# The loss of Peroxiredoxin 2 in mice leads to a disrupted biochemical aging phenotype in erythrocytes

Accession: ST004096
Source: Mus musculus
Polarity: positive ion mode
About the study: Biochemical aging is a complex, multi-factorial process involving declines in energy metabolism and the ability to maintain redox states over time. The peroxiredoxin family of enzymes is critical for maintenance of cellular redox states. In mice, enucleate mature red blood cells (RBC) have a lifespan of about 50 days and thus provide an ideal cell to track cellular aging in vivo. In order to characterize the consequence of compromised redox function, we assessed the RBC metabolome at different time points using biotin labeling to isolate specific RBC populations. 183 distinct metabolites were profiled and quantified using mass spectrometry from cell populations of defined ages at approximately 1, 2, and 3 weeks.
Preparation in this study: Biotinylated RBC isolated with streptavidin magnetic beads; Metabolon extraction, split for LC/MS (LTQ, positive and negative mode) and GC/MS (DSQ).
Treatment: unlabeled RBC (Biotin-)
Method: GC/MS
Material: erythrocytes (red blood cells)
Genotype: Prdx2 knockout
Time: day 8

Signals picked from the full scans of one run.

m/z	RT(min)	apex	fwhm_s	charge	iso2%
133.1	12.41	4.2e5	1	-	-
258.2	12.62	8.4e5	1	1	16
147.1	12.86	4.4e5	2	-	-
73.1	12.86	9.8e5	1	1	-
245.3	12.86	4.9e5	1	1	-
92.1	13.07	4.3e6	1	1	2
91.1	13.07	3.0e6	1	-	-
330.3	13.07	5.5e5	1	-	-
133.1	13.07	4.8e5	1	-	-
57.1	13.07	4.6e5	2	1	-
206.4	14.15	4.1e5	2	-	-
72.5	14.65	4.4e5	2	-	-
332.4	14.71	8.6e5	2	-	-
122.0	14.71	4.7e5	1	-	-
333.4	14.71	1.9e6	1	1	5
374.4	14.71	1.8e6	1	1	9
359.4	14.71	1.4e6	2	1	5
373.4	14.71	1.2e6	1	-	-
76.1	14.71	9.9e5	2	-	-
125.1	14.71	9.0e5	2	-	-
165.2	14.71	8.7e5	2	-	-
261.3	14.71	8.5e5	1	1	12
124.1	14.71	7.2e5	1	-	-
150.2	14.71	6.7e5	2	-	-
113.1	14.71	6.3e5	2	-	-
166.2	14.71	6.2e5	1	-	-
164.2	14.71	6.1e5	1	-	-
260.3	14.71	5.4e5	2	-	-
126.2	14.71	5.1e5	2	-	-
152.2	14.71	5.1e5	1	-	-
220.3	14.71	5.0e5	2	-	-
153.2	14.71	5.0e5	2	-	-
139.2	14.71	4.9e5	1	-	-
464.4	14.71	4.8e5	2	1	-
221.2	14.71	4.7e5	2	-	-
151.2	14.72	9.8e5	2	-	-
137.2	14.72	6.4e5	2	-	-
218.3	14.72	5.2e5	2	-	-
136.2	14.72	5.2e5	2	-	-
204.3	14.72	4.9e5	2	-	-
358.4	14.72	4.7e5	2	-	-
326.6	14.72	4.4e5	2	-	-
112.2	14.72	4.4e5	1	-	-
148.2	14.72	9.7e5	2	-	-
206.2	14.72	7.2e5	2	-	-
110.1	14.72	6.1e5	2	-	-
209.1	14.72	4.9e5	23	-	-
129.1	14.73	1.8e7	1	1	22
329.4	14.73	1.1e7	1	1	4
73.0	14.73	1.1e7	2	-	-
368.4	14.73	6.4e6	1	1	5
75.0	14.73	5.8e6	2	-	-
95.1	14.73	5.6e6	1	-	-
119.1	14.73	5.4e6	1	-	-
121.1	14.73	4.8e6	1	-	-
353.4	14.73	4.4e6	1	1	10
57.1	14.73	4.4e6	1	1	7
145.1	14.73	4.3e6	1	-	-
107.1	14.73	4.2e6	1	-	-
55.1	14.73	4.0e6	1	-	-
81.1	14.73	3.8e6	1	1	-
69.1	14.73	3.6e6	1	-	-
105.1	14.73	3.5e6	1	-	-
147.2	14.73	3.3e6	2	-	-
93.1	14.73	3.3e6	1	-	-
328.4	14.73	3.2e6	2	-	-
71.1	14.73	3.2e6	1	-	-
159.2	14.73	3.0e6	1	-	-
133.2	14.73	2.9e6	1	-	-
120.2	14.73	2.8e6	1	-	-
109.1	14.73	2.8e6	1	-	-
91.1	14.73	2.7e6	1	-	-
247.3	14.73	2.4e6	1	1	8
143.1	14.73	2.4e6	1	-	-
79.1	14.73	2.3e6	1	-	-
135.2	14.73	2.2e6	1	-	-
67.1	14.73	2.2e6	2	-	-
213.2	14.73	2.2e6	1	-	-
161.2	14.73	2.2e6	1	-	-
255.2	14.73	2.1e6	1	-	-
74.1	14.73	2.0e6	1	-	-
458.4	14.73	2.0e6	1	1	9
83.1	14.73	1.8e6	1	-	-
160.2	14.73	1.8e6	1	-	-
117.1	14.73	1.8e6	1	-	-
163.2	14.73	1.5e6	1	-	-
149.2	14.73	1.5e6	2	-	-
146.2	14.73	1.5e6	1	-	-
327.3	14.73	1.4e6	1	-	-
123.2	14.73	1.4e6	2	-	-
132.2	14.73	1.3e6	2	-	-
97.1	14.73	1.2e6	2	-	-
106.1	14.73	1.2e6	1	-	-
275.3	14.73	1.2e6	2	1	9
144.2	14.73	1.2e6	1	-	-
157.1	14.73	1.2e6	1	-	-
173.2	14.73	1.2e6	1	-	-
203.3	14.73	1.1e6	1	-	-
443.4	14.73	1.1e6	1	1	14
111.1	14.73	1.1e6	2	-	-
